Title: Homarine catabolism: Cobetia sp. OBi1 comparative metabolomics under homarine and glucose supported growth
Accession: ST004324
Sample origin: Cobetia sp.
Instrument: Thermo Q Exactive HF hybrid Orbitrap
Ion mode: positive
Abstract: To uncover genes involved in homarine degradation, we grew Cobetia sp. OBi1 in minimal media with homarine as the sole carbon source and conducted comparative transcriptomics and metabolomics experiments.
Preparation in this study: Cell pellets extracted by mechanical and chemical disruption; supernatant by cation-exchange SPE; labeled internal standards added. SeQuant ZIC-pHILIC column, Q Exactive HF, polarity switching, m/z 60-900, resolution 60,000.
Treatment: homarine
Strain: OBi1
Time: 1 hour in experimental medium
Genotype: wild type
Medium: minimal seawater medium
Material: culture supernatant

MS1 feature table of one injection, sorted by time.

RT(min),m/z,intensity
11.87,84.058,2.0e4
11.89,201.033,7.2e4
11.89,145.097,4.9e4
11.89,198.085,3.1e4
11.90,396.917,3.6e4
11.90,400.888,3.5e4
11.90,221.024,2.4e4
11.92,186.944,2.0e4
11.93,86.061,1.4e5
11.93,187.006,5.2e4
11.93,241.111,2.3e4
11.93,168.029,2.1e4
11.93,199.054,2.1e4
11.95,204.033,1.2e5
11.95,95.050,6.3e4
11.95,228.033,4.0e4
11.96,125.045,2.6e4
11.99,61.068,2.2e4
12.01,224.015,2.0e4
12.01,405.109,1.9e4
12.04,138.066,2.3e4
12.06,227.082,1.8e5
12.06,73.077,9.9e4
12.06,202.033,3.6e4
12.06,349.018,2.7e4
12.06,180.070,2.1e4
12.07,226.048,1.2e5
12.07,167.023,5.8e4
12.07,260.056,5.5e4
12.07,243.060,5.2e4
12.07,186.055,4.8e4
12.07,216.995,4.3e4
12.07,145.061,2.8e4
12.07,267.062,2.8e4
12.07,228.045,2.1e4
12.07,189.005,2.1e4
12.09,100.076,2.1e5
12.09,127.025,1.0e5
12.09,277.054,5.6e4
12.09,172.025,3.5e4
12.09,248.030,3.0e4
12.09,190.057,2.7e4
12.09,330.089,2.6e4
12.09,236.027,2.5e4
12.09,208.065,2.1e4
12.11,124.087,2.1e5
12.11,95.050,6.0e4
12.11,195.013,2.7e4
12.11,283.039,2.6e4
12.11,122.061,1.9e4
12.12,204.066,2.2e4
12.14,258.009,2.5e4
12.15,76.076,2.3e4
12.17,185.108,2.2e4
12.17,142.004,2.0e4
12.18,157.170,2.0e4
12.20,162.009,2.7e4
12.22,198.950,2.3e4
12.22,474.894,2.2e4
12.25,114.092,2.1e5
12.25,429.016,2.4e4
12.25,75.094,1.9e4
12.26,405.054,2.0e4
12.28,128.107,1.9e4
12.29,106.053,2.3e4
12.31,95.050,5.7e4
12.31,273.127,2.3e4
12.32,100.076,2.1e5
12.34,103.062,5.4e4
12.34,411.990,3.7e4
12.36,102.092,1.4e5
12.36,317.056,4.0e4
12.36,337.063,2.9e4
12.37,125.045,2.8e4
12.39,434.138,5.9e4
12.39,211.042,2.6e4
12.39,143.082,2.0e4
12.40,95.050,7.3e4
12.40,337.154,4.7e4
12.40,241.111,2.2e4
12.42,143.049,8.2e4
12.42,417.157,4.7e4
12.42,399.128,4.2e4
12.42,439.108,2.7e4
12.42,126.103,2.0e4
12.42,141.139,1.9e4
12.42,227.355,1.9e4
12.42,167.155,1.9e4
12.43,376.143,2.1e5
12.43,393.120,1.1e5
12.43,615.245,5.2e4
12.43,379.150,4.0e4
12.43,433.104,3.5e4
12.43,400.222,2.4e4
12.43,282.031,2.0e4
12.45,371.187,1.8e5
12.45,417.126,1.1e5
12.45,117.114,5.9e4
12.45,106.053,3.1e4
12.45,731.295,3.0e4
12.45,269.011,2.6e4
12.46,564.130,2.3e4
12.46,183.161,1.9e4
12.46,246.243,1.9e4
12.48,374.195,3.6e4
12.48,461.129,2.3e4
12.48,138.103,1.9e4
12.49,93.041,5.2e4
12.49,395.144,2.2e4
12.51,106.087,1.2e5
12.51,73.077,9.7e4
12.53,90.092,1.6e5
12.54,140.005,1.9e4
12.57,100.076,1.8e5
12.57,122.007,1.6e5
12.61,73.077,1.1e5
12.61,94.546,4.9e4
12.62,268.155,2.0e4
12.64,301.068,3.4e4
12.64,275.091,2.1e4
12.64,167.047,2.0e4
12.65,473.265,4.2e4
12.65,299.943,2.0e4
12.65,158.166,1.9e4
12.67,261.947,1.9e4
12.68,343.155,2.0e4
12.71,120.102,2.2e4
12.73,100.076,2.1e5
12.73,95.050,8.5e4
12.73,144.081,2.5e4
12.73,317.079,2.0e4
12.73,319.115,1.9e4
12.73,397.399,1.9e4
12.75,102.092,1.6e5
12.75,112.062,1.6e5
12.75,96.056,5.6e4
12.75,85.052,2.8e4
12.75,136.062,2.5e4
12.76,120.056,4.1e4
12.76,86.097,2.6e4
12.78,73.533,2.4e4
12.83,122.082,2.0e5
12.83,151.097,2.1e4
12.84,114.092,2.1e5
12.84,242.223,2.0e4
12.84,209.154,2.0e4
12.84,84.045,2.0e4
12.86,216.095,4.2e4
12.87,90.092,1.8e5
12.87,75.101,1.5e5
12.87,182.032,5.1e4
12.87,441.902,2.7e4
12.89,405.054,2.0e4
12.89,136.087,2.0e4
12.90,93.045,3.1e4
12.90,144.928,2.1e4
12.90,71.050,2.1e4
12.90,348.051,2.0e4
12.92,142.052,7.7e4
12.92,136.022,5.1e4
12.92,340.084,4.8e4
12.92,72.045,2.5e4
12.93,225.021,4.1e4
12.93,230.085,2.1e4
12.93,262.092,2.0e4
12.96,90.092,1.3e5
12.96,203.007,2.8e4
12.96,310.045,2.2e4
12.96,140.005,2.1e4
12.98,137.984,5.3e4
12.98,220.920,2.1e4
12.98,126.078,2.1e4
12.98,154.948,2.0e4
13.03,115.123,9.2e4
13.03,96.958,4.2e4
13.04,128.954,1.0e5
13.04,237.988,3.6e4
13.04,221.024,3.5e4
13.04,239.985,2.0e4
13.04,283.058,2.0e4
13.04,98.995,2.0e4
13.06,186.944,6.3e4
13.06,163.033,5.4e4
13.06,334.090,2.1e4
13.07,231.983,2.7e4
13.07,223.987,2.2e4
13.09,120.973,8.2e4
13.10,118.087,1.3e5
13.10,195.975,4.7e4
13.12,313.001,4.3e4
13.12,94.546,4.1e4
13.12,239.022,3.7e4
13.12,304.992,2.8e4
13.12,341.943,2.4e4
13.14,95.050,8.4e4
13.14,62.983,5.7e4
13.14,155.982,5.5e4
13.14,124.004,3.2e4
13.14,162.929,2.6e4
13.15,124.087,2.0e5
